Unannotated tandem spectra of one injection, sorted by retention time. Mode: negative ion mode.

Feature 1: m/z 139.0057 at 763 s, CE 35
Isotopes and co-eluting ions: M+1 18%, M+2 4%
strong (>30%): 78.958
medium (5-30%): 73.028 113.933 70.100

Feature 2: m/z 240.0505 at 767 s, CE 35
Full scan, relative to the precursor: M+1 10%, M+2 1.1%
strong (>30%): 110.023
medium (5-30%): 128.034

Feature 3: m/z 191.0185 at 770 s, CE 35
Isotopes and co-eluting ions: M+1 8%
strong (>30%): 111.007 87.007
medium (5-30%): 85.028 129.018 191.019
weak (<5%): 137.069 139.119 51.000

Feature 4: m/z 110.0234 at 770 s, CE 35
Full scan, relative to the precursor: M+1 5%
strong (>30%): 67.017 63.402 58.675 71.178 90.738 62.569 56.465 58.099

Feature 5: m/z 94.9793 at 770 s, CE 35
strong (>30%): 76.969 94.979

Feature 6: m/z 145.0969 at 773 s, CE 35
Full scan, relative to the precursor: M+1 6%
strong (>30%): 145.097
weak (<5%): 118.039

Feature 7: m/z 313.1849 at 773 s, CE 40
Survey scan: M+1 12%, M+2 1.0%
strong (>30%): 145.097

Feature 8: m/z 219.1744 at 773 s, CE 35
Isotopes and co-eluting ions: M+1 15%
strong (>30%): 219.174
weak (<5%): 74.019

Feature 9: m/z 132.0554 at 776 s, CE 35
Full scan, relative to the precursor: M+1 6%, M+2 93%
strong (>30%): 115.919
medium (5-30%): 115.002 71.013 129.764 62.508

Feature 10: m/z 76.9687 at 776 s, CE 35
strong (>30%): 76.969
weak (<5%): 59.966 58.971

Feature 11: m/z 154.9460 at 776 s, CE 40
strong (>30%): 154.946
weak (<5%): 76.969 139.136 135.167 67.988

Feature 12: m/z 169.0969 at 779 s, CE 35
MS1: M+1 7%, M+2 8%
strong (>30%): 169.097
medium (5-30%): 125.096 71.012
weak (<5%): 82.028 83.031

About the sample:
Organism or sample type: Mus musculus
Acquired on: Thermo Q Exactive Orbitrap
Preparation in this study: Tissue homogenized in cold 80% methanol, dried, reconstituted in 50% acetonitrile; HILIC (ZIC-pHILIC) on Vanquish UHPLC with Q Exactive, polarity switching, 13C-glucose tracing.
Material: placenta
Method: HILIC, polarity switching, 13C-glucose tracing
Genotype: wild type
Sample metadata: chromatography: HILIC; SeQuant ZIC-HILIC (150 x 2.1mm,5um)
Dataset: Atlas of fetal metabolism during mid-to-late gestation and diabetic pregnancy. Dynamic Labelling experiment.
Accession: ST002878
